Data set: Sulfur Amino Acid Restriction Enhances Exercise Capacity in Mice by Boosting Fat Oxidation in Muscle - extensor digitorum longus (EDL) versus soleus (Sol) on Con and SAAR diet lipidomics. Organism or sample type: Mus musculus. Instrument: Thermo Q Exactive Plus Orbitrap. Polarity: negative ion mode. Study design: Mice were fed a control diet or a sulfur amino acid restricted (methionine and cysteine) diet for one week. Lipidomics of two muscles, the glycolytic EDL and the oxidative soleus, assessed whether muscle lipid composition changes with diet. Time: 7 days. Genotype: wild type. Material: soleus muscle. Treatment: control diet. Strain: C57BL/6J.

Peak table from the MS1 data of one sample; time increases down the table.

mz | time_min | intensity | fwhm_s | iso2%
954.565 | 13.60 | 2.1e5 | 8 | -
734.536 | 13.60 | 1.5e5 | 13 | -
924.574 | 13.60 | 1.5e5 | 7 | -
288.995 | 13.60 | 1.2e5 | 25 | -
633.583 | 13.60 | 1.1e5 | 24 | -
904.581 | 13.60 | 1.1e5 | 17 | -
753.576 | 13.60 | 1.1e5 | 32 | -
784.549 | 13.60 | 9.8e4 | 8 | -
223.134 | 13.60 | 9.6e4 | 38 | -
686.309 | 13.62 | 7.9e5 | 10 | 38
938.591 | 13.62 | 7.8e5 | 10 | 18
409.311 | 13.62 | 7.2e5 | 11 | -
703.299 | 13.62 | 6.8e5 | 8 | -
886.607 | 13.62 | 6.7e5 | 8 | -
655.421 | 13.62 | 5.2e5 | 19 | -
676.280 | 13.62 | 4.6e5 | 10 | 34
748.492 | 13.62 | 3.8e5 | 10 | -
312.291 | 13.62 | 3.1e5 | 10 | -
640.304 | 13.62 | 2.6e5 | 8 | -
516.288 | 13.62 | 2.1e5 | 8 | -
700.919 | 13.62 | 2.1e5 | 8 | -
680.317 | 13.62 | 1.5e5 | 7 | -
896.541 | 13.62 | 1.4e5 | 7 | -
496.282 | 13.62 | 1.1e5 | 7 | -
848.516 | 13.62 | 1.1e5 | 7 | -
661.505 | 13.62 | 1.0e5 | 8 | -
828.575 | 13.65 | 6.4e5 | 11 | 16
718.482 | 13.65 | 5.2e5 | 10 | -
709.431 | 13.65 | 4.2e5 | 11 | -
733.602 | 13.65 | 2.1e5 | 13 | -
470.421 | 13.65 | 1.7e5 | 8 | -
699.746 | 13.65 | 1.4e5 | 8 | -
476.276 | 13.65 | 1.2e5 | 7 | -
686.568 | 13.65 | 9.9e4 | 13 | -
666.239 | 13.67 | 7.1e5 | 8 | 37
563.541 | 13.67 | 5.5e5 | 11 | -
757.646 | 13.67 | 4.7e5 | 26 | -
768.497 | 13.67 | 3.5e5 | 14 | 23
439.379 | 13.67 | 2.6e5 | 11 | -
778.595 | 13.67 | 2.5e5 | 52 | -
950.515 | 13.67 | 2.3e5 | 7 | -
871.483 | 13.67 | 1.7e5 | 6 | -
263.950 | 13.67 | 1.5e5 | 11 | -
650.618 | 13.67 | 1.3e5 | 11 | -
848.581 | 13.67 | 1.2e5 | 8 | -
839.618 | 13.69 | 1.0e6 | 31 | 19
852.573 | 13.69 | 5.5e5 | 18 | 22
892.596 | 13.69 | 4.2e5 | 8 | -
880.606 | 13.69 | 2.8e5 | 7 | -
805.608 | 13.69 | 2.6e5 | 8 | -
734.311 | 13.69 | 2.4e5 | 11 | -
844.468 | 13.69 | 2.3e5 | 7 | -
284.260 | 13.69 | 2.3e5 | 10 | -
849.502 | 13.69 | 2.2e5 | 6 | -
857.596 | 13.69 | 1.7e5 | 15 | -
298.156 | 13.69 | 1.1e5 | 11 | -
997.765 | 13.69 | 1.1e5 | 15 | -
363.327 | 13.69 | 1.0e5 | 6 | -
821.606 | 13.69 | 1.0e5 | 6 | -
407.389 | 13.71 | 3.8e5 | 11 | -
785.818 | 13.71 | 3.1e5 | 13 | -
820.510 | 13.71 | 2.4e5 | 6 | -
707.620 | 13.71 | 1.8e5 | 39 | -
694.483 | 13.71 | 1.4e5 | 7 | -
831.555 | 13.71 | 1.4e5 | 10 | -
426.338 | 13.71 | 1.4e5 | 7 | -
309.101 | 13.71 | 1.3e5 | 14 | -
532.379 | 13.74 | 3.5e5 | 8 | -
785.788 | 13.74 | 2.2e5 | 13 | -
741.518 | 13.74 | 1.7e5 | 10 | -
509.294 | 13.74 | 1.4e5 | 10 | -
679.981 | 13.74 | 1.3e5 | 42 | -
580.395 | 13.74 | 1.0e5 | 33 | -
746.641 | 13.76 | 3.1e5 | 10 | -
533.421 | 13.76 | 2.8e5 | 10 | -
568.495 | 13.76 | 2.0e5 | 10 | -
559.437 | 13.76 | 1.4e5 | 8 | -
326.270 | 13.76 | 1.4e5 | 6 | -
773.669 | 13.76 | 1.1e5 | 7 | -
298.943 | 13.76 | 9.7e4 | 7 | -
577.447 | 13.78 | 6.0e5 | 11 | -
679.625 | 13.78 | 4.0e5 | 24 | -
249.149 | 13.78 | 1.6e5 | 12 | -
710.011 | 13.78 | 1.1e5 | 40 | -
952.583 | 13.78 | 1.1e5 | 6 | -
648.601 | 13.78 | 1.1e5 | 12 | -
522.358 | 13.81 | 5.9e5 | 8 | -
467.447 | 13.81 | 1.9e5 | 29 | -
971.624 | 13.81 | 1.5e5 | 6 | -
299.150 | 13.81 | 1.2e5 | 14 | -
216.273 | 13.81 | 1.1e5 | 6 | -
292.025 | 13.83 | 4.1e5 | 15 | -
719.654 | 13.83 | 1.5e5 | 7 | -
691.624 | 13.83 | 1.5e5 | 8 | -
637.541 | 13.83 | 1.3e5 | 11 | -
755.651 | 13.83 | 1.3e5 | 8 | -
676.985 | 13.83 | 1.2e5 | 39 | -
665.965 | 13.83 | 1.1e5 | 7 | -
834.568 | 13.83 | 1.1e5 | 10 | -
786.304 | 13.85 | 2.2e5 | 17 | -
291.989 | 13.85 | 2.1e5 | 19 | -
750.566 | 13.85 | 1.7e5 | 8 | -
696.634 | 13.85 | 1.7e5 | 11 | -
869.591 | 13.85 | 1.6e5 | 8 | -
894.583 | 13.85 | 1.5e5 | 8 | -
742.666 | 13.85 | 1.4e5 | 8 | -
677.984 | 13.85 | 1.2e5 | 38 | -
537.488 | 13.88 | 9.8e4 | 7 | -
762.635 | 13.90 | 6.8e5 | 10 | -
341.270 | 13.90 | 3.1e5 | 10 | -
593.442 | 13.90 | 2.6e5 | 17 | -
686.309 | 13.92 | 9.1e5 | 8 | -
787.655 | 13.92 | 4.0e5 | 14 | -
757.610 | 13.92 | 4.0e5 | 15 | -
607.566 | 13.92 | 3.5e5 | 14 | -
692.324 | 13.92 | 2.9e5 | 11 | -
700.903 | 13.92 | 2.7e5 | 17 | -
706.643 | 13.92 | 1.3e5 | 19 | -
775.619 | 13.95 | 9.6e5 | 11 | -
789.637 | 13.95 | 8.6e5 | 11 | -
797.603 | 13.95 | 8.5e5 | 19 | 18
898.577 | 13.95 | 8.4e5 | 12 | -
751.696 | 13.95 | 8.2e5 | 17 | 18
983.874 | 13.95 | 7.5e5 | 8 | -
395.389 | 13.95 | 7.4e5 | 32 | -
726.508 | 13.95 | 7.3e5 | 7 | -
220.147 | 13.95 | 7.0e5 | 10 | -
773.640 | 13.95 | 6.6e5 | 12 | -
967.881 | 13.95 | 6.6e5 | 8 | -
955.845 | 13.95 | 6.6e5 | 10 | -
802.563 | 13.95 | 6.3e5 | 14 | -
902.592 | 13.95 | 6.0e5 | 8 | -
784.594 | 13.95 | 5.8e5 | 4 | -
487.327 | 13.95 | 5.8e5 | 7 | -
787.620 | 13.95 | 5.5e5 | 8 | -
766.539 | 13.95 | 5.3e5 | 8 | -
826.560 | 13.95 | 5.2e5 | 8 | -
922.578 | 13.95 | 5.0e5 | 11 | -
939.850 | 13.95 | 5.0e5 | 8 | -
709.647 | 13.95 | 5.0e5 | 12 | -
822.565 | 13.95 | 4.8e5 | 17 | -
800.525 | 13.95 | 4.3e5 | 7 | -
465.307 | 13.95 | 4.1e5 | 8 | -
513.489 | 13.95 | 4.0e5 | 10 | -
437.342 | 13.95 | 3.9e5 | 10 | -
701.584 | 13.95 | 3.8e5 | 6 | -
771.625 | 13.95 | 3.3e5 | 7 | -
282.252 | 13.95 | 3.3e5 | 11 | -
872.580 | 13.95 | 3.2e5 | 14 | -
793.627 | 13.95 | 3.1e5 | 14 | -
234.976 | 13.95 | 3.0e5 | 10 | -
803.650 | 13.95 | 2.9e5 | 10 | -
801.640 | 13.95 | 2.7e5 | 10 | -
439.358 | 13.95 | 2.6e5 | 8 | -
693.639 | 13.95 | 2.6e5 | 18 | -
670.482 | 13.95 | 2.4e5 | 19 | -
294.179 | 13.95 | 2.3e5 | 33 | -
449.254 | 13.95 | 2.3e5 | 11 | -
874.593 | 13.95 | 2.2e5 | 6 | -
273.134 | 13.95 | 1.8e5 | 14 | -
801.564 | 13.95 | 1.7e5 | 12 | -
663.595 | 13.95 | 1.7e5 | 10 | -
565.519 | 13.95 | 1.5e5 | 10 | -
281.176 | 13.95 | 1.4e5 | 11 | -
777.696 | 13.95 | 1.4e5 | 15 | -
503.371 | 13.97 | 1.0e6 | 8 | -
867.549 | 13.97 | 9.7e5 | 8 | 27
567.354 | 13.97 | 8.5e5 | 6 | -
937.607 | 13.97 | 8.0e5 | 7 | -
750.509 | 13.97 | 7.5e5 | 7 | -
685.597 | 13.97 | 7.2e5 | 6 | -
341.109 | 13.97 | 6.8e5 | 7 | -
665.609 | 13.97 | 6.5e5 | 8 | -
577.556 | 13.97 | 6.4e5 | 11 | -
712.491 | 13.97 | 6.4e5 | 6 | -
242.176 | 13.97 | 5.9e5 | 7 | -
819.548 | 13.97 | 5.0e5 | 8 | -
627.442 | 13.97 | 4.7e5 | 8 | -
912.553 | 13.97 | 4.7e5 | 6 | -
477.249 | 13.97 | 4.7e5 | 7 | -
269.212 | 13.97 | 4.7e5 | 7 | -
297.243 | 13.97 | 4.4e5 | 10 | -
501.375 | 13.97 | 4.4e5 | 6 | -
533.363 | 13.97 | 4.4e5 | 6 | -
309.174 | 13.97 | 4.4e5 | 10 | -
285.207 | 13.97 | 4.4e5 | 7 | -
488.360 | 13.97 | 4.0e5 | 7 | -
991.707 | 13.97 | 4.0e5 | 10 | -
502.375 | 13.97 | 3.8e5 | 6 | -
495.364 | 13.97 | 3.7e5 | 6 | -
533.384 | 13.97 | 3.6e5 | 7 | -
831.644 | 13.97 | 3.6e5 | 7 | -
647.597 | 13.97 | 3.5e5 | 17 | -
649.615 | 13.97 | 3.3e5 | 11 | -
353.200 | 13.97 | 3.1e5 | 7 | -
553.874 | 13.97 | 2.9e5 | 11 | -
815.650 | 13.97 | 2.8e5 | 12 | -
465.431 | 13.97 | 2.8e5 | 14 | -
778.536 | 13.97 | 2.8e5 | 7 | -
563.227 | 13.97 | 2.8e5 | 4 | -
245.103 | 13.97 | 2.5e5 | 8 | -
752.276 | 13.97 | 2.4e5 | 10 | -
231.087 | 13.97 | 2.4e5 | 7 | -
761.595 | 13.97 | 2.3e5 | 7 | -
257.139 | 13.97 | 2.3e5 | 12 | -
453.395 | 13.97 | 2.2e5 | 12 | -
481.463 | 13.97 | 2.2e5 | 15 | -
215.092 | 13.97 | 2.2e5 | 10 | -
271.228 | 13.97 | 2.1e5 | 10 | -
733.600 | 13.97 | 2.0e5 | 11 | -
815.604 | 13.97 | 1.9e5 | 19 | -
201.113 | 13.97 | 1.8e5 | 10 | -
643.552 | 13.97 | 1.7e5 | 12 | -
204.904 | 13.97 | 1.5e5 | 11 | -
570.466 | 13.99 | 9.6e5 | 6 | -
465.330 | 13.99 | 7.5e5 | 6 | -
594.510 | 13.99 | 6.9e5 | 11 | -
751.579 | 13.99 | 6.5e5 | 11 | 39
717.571 | 13.99 | 5.5e5 | 8 | -
615.441 | 13.99 | 4.8e5 | 15 | -
772.553 | 13.99 | 4.7e5 | 8 | -
972.592 | 13.99 | 3.9e5 | 12 | -
844.550 | 13.99 | 3.6e5 | 10 | -
671.584 | 13.99 | 3.6e5 | 10 | -
876.577 | 13.99 | 3.3e5 | 10 | -
733.564 | 13.99 | 3.2e5 | 8 | -
824.580 | 13.99 | 2.9e5 | 10 | -
705.642 | 13.99 | 2.9e5 | 12 | -
768.553 | 13.99 | 2.7e5 | 15 | -
981.767 | 13.99 | 2.3e5 | 10 | -
525.248 | 13.99 | 2.3e5 | 8 | -
713.898 | 13.99 | 2.2e5 | 8 | -
774.562 | 13.99 | 2.0e5 | 17 | -
823.622 | 14.01 | 7.2e5 | 26 | -
597.486 | 14.01 | 6.8e5 | 7 | -
744.592 | 14.01 | 6.2e5 | 10 | -
327.233 | 14.01 | 5.2e5 | 8 | -
778.595 | 14.01 | 5.1e5 | 15 | -
818.543 | 14.01 | 4.8e5 | 8 | -
223.028 | 14.01 | 4.8e5 | 10 | -
698.604 | 14.01 | 3.3e5 | 10 | -
995.782 | 14.01 | 3.1e5 | 10 | -
309.101 | 14.01 | 2.9e5 | 12 | -
828.574 | 14.01 | 2.6e5 | 18 | -
663.629 | 14.01 | 2.5e5 | 12 | -
965.762 | 14.01 | 2.3e5 | 14 | -
847.485 | 14.01 | 2.2e5 | 7 | -
764.190 | 14.04 | 9.4e5 | 10 | -
533.421 | 14.04 | 5.5e5 | 10 | -
991.491 | 14.04 | 4.6e5 | 7 | -
745.408 | 14.04 | 2.4e5 | 10 | -
646.483 | 14.04 | 1.9e5 | 8 | -
862.429 | 14.04 | 1.9e5 | 8 | -
694.644 | 14.04 | 1.5e5 | 18 | -
871.624 | 14.06 | 1.0e6 | 14 | -
825.502 | 14.06 | 8.2e5 | 10 | -
770.568 | 14.06 | 7.5e5 | 10 | -
815.561 | 14.06 | 3.9e5 | 22 | -
601.428 | 14.06 | 2.6e5 | 18 | -
863.435 | 14.06 | 2.1e5 | 6 | -
602.428 | 14.06 | 1.6e5 | 7 | -
515.410 | 14.08 | 8.0e5 | 10 | -
858.594 | 14.08 | 1.7e5 | 17 | -
560.279 | 14.08 | 1.0e5 | 8 | -
889.578 | 14.08 | 1.0e5 | 19 | -
496.282 | 14.11 | 6.2e5 | 8 | -
748.328 | 14.11 | 6.1e5 | 8 | -
948.589 | 14.11 | 4.9e5 | 29 | -
776.582 | 14.11 | 4.6e5 | 14 | -
952.582 | 14.11 | 3.4e5 | 8 | -
593.588 | 14.11 | 2.5e5 | 14 | -
682.285 | 14.11 | 2.4e5 | 8 | -
501.415 | 14.11 | 1.8e5 | 6 | -
700.742 | 14.11 | 1.6e5 | 6 | -
767.568 | 14.11 | 1.5e5 | 8 | -
536.295 | 14.11 | 1.5e5 | 8 | -
734.505 | 14.11 | 1.4e5 | 10 | -
556.302 | 14.11 | 1.4e5 | 7 | -
788.660 | 14.11 | 1.3e5 | 7 | -
507.477 | 14.11 | 1.2e5 | 8 | -
703.299 | 14.13 | 9.6e5 | 8 | 22
676.279 | 14.13 | 7.8e5 | 10 | 33
476.275 | 14.13 | 6.3e5 | 10 | -
761.543 | 14.13 | 3.9e5 | 8 | -
820.509 | 14.13 | 2.6e5 | 10 | -
456.270 | 14.13 | 2.1e5 | 7 | -
841.622 | 14.13 | 1.9e5 | 24 | -
540.271 | 14.13 | 1.7e5 | 8 | -
906.597 | 14.13 | 1.5e5 | 14 | -
896.541 | 14.13 | 1.3e5 | 6 | -
467.303 | 14.13 | 1.1e5 | 24 | -
940.609 | 14.13 | 1.1e5 | 8 | -
796.509 | 14.15 | 3.4e5 | 8 | -
561.525 | 14.15 | 3.1e5 | 10 | -
925.594 | 14.15 | 2.8e5 | 15 | -
700.932 | 14.15 | 2.7e5 | 12 | -
663.332 | 14.15 | 1.6e5 | 8 | -
405.036 | 14.15 | 1.4e5 | 7 | -
609.584 | 14.15 | 1.0e5 | 7 | -
456.087 | 14.18 | 3.4e5 | 11 | -
567.512 | 14.18 | 2.6e5 | 10 | -
758.965 | 14.18 | 1.3e5 | 7 | -
612.522 | 14.18 | 1.1e5 | 8 | -
865.671 | 14.18 | 9.7e4 | 14 | -
768.530 | 14.20 | 7.8e5 | 11 | -
742.583 | 14.20 | 5.5e5 | 8 | -
553.283 | 14.20 | 2.0e5 | 11 | -
708.498 | 14.20 | 1.6e5 | 8 | -
709.643 | 14.20 | 1.4e5 | 12 | -
467.410 | 14.20 | 1.1e5 | 18 | -
778.560 | 14.22 | 8.5e5 | 11 | 25
718.539 | 14.22 | 4.8e5 | 8 | -
683.594 | 14.22 | 2.4e5 | 33 | -
655.420 | 14.22 | 1.9e5 | 8 | -
702.508 | 14.22 | 1.6e5 | 11 | -
493.263 | 14.22 | 1.2e5 | 11 | -
831.645 | 14.22 | 1.2e5 | 18 | -
523.310 | 14.25 | 8.0e5 | 10 | -
746.640 | 14.25 | 4.5e5 | 18 | -
577.448 | 14.25 | 3.5e5 | 10 | -
582.510 | 14.25 | 2.7e5 | 10 | -
395.353 | 14.25 | 2.3e5 | 10 | -
758.613 | 14.25 | 1.6e5 | 19 | -
888.579 | 14.25 | 1.2e5 | 17 | -
846.481 | 14.25 | 1.0e5 | 6 | -
661.614 | 14.27 | 6.2e5 | 15 | -
851.523 | 14.27 | 2.5e5 | 8 | -
696.633 | 14.27 | 1.9e5 | 21 | -
864.621 | 14.27 | 1.8e5 | 7 | -
721.645 | 14.27 | 1.7e5 | 26 | -
620.526 | 14.27 | 1.3e5 | 14 | -
832.321 | 14.27 | 1.2e5 | 29 | -
888.448 | 14.27 | 1.1e5 | 7 | -
916.604 | 14.29 | 9.9e5 | 24 | -
804.293 | 14.29 | 9.5e5 | 11 | -
915.598 | 14.29 | 4.7e5 | 14 | -
930.582 | 14.29 | 4.6e5 | 10 | 29
846.526 | 14.29 | 3.1e5 | 10 | -
824.536 | 14.29 | 3.1e5 | 10 | 31
822.525 | 14.29 | 3.0e5 | 11 | -
595.458 | 14.29 | 2.9e5 | 11 | -
834.566 | 14.29 | 1.5e5 | 7 | -
663.567 | 14.29 | 1.3e5 | 17 | -
339.123 | 14.29 | 1.2e5 | 7 | -
687.544 | 14.29 | 1.0e5 | 11 | -
767.688 | 14.29 | 1.0e5 | 8 | -
854.592 | 14.31 | 8.6e5 | 11 | 19
533.421 | 14.31 | 6.2e5 | 10 | -
593.442 | 14.31 | 5.8e5 | 19 | -
758.512 | 14.31 | 3.8e5 | 12 | -
775.616 | 14.31 | 2.8e5 | 22 | -
787.559 | 14.31 | 2.3e5 | 10 | -
719.653 | 14.31 | 2.1e5 | 24 | -
589.557 | 14.31 | 2.0e5 | 14 | -
891.640 | 14.31 | 1.8e5 | 10 | -
421.330 | 14.31 | 1.4e5 | 8 | -
969.610 | 14.31 | 1.3e5 | 11 | -
559.437 | 14.31 | 1.2e5 | 10 | -
291.160 | 14.31 | 1.2e5 | 10 | -
765.194 | 14.31 | 1.0e5 | 7 | -
726.672 | 14.31 | 9.7e4 | 22 | -
815.627 | 14.34 | 8.4e5 | 11 | 29
590.286 | 14.34 | 7.7e5 | 10 | -
213.149 | 14.34 | 1.8e5 | 49 | -
637.470 | 14.34 | 1.4e5 | 8 | -
707.656 | 14.34 | 1.2e5 | 12 | -
567.499 | 14.34 | 9.6e4 | 8 | -
607.603 | 14.36 | 1.6e5 | 8 | -
734.512 | 14.38 | 2.2e5 | 22 | -
720.657 | 14.38 | 1.0e5 | 17 | -
817.846 | 14.41 | 8.0e5 | 10 | -
365.342 | 14.41 | 4.2e5 | 12 | -
587.385 | 14.41 | 3.2e5 | 7 | -
904.607 | 14.41 | 1.9e5 | 11 | -
563.468 | 14.41 | 1.9e5 | 8 | -
639.483 | 14.41 | 1.3e5 | 10 | -
595.541 | 14.41 | 1.1e5 | 22 | -
838.571 | 14.41 | 1.1e5 | 6 | -
273.098 | 14.41 | 1.0e5 | 21 | -
627.549 | 14.41 | 1.0e5 | 6 | -
821.564 | 14.43 | 8.6e5 | 15 | 16
690.509 | 14.43 | 8.5e5 | 10 | -
876.552 | 14.43 | 1.4e5 | 10 | -
726.587 | 14.45 | 4.3e5 | 11 | -
792.545 | 14.45 | 4.1e5 | 10 | -
635.599 | 14.45 | 2.8e5 | 11 | -
786.279 | 14.45 | 2.1e5 | 10 | -
856.610 | 14.45 | 2.1e5 | 18 | -
680.317 | 14.45 | 2.0e5 | 8 | -
395.244 | 14.45 | 1.2e5 | 14 | -
794.329 | 14.45 | 1.1e5 | 7 | -
257.139 | 14.45 | 1.1e5 | 15 | -
982.597 | 14.45 | 1.1e5 | 8 | -
750.669 | 14.45 | 9.8e4 | 6 | -
773.638 | 14.45 | 9.7e4 | 22 | -
826.593 | 14.48 | 8.0e5 | 17 | -
817.829 | 14.48 | 4.9e5 | 11 | -
550.390 | 14.48 | 3.1e5 | 10 | -
881.604 | 14.48 | 1.6e5 | 25 | -
441.250 | 14.48 | 1.3e5 | 8 | -
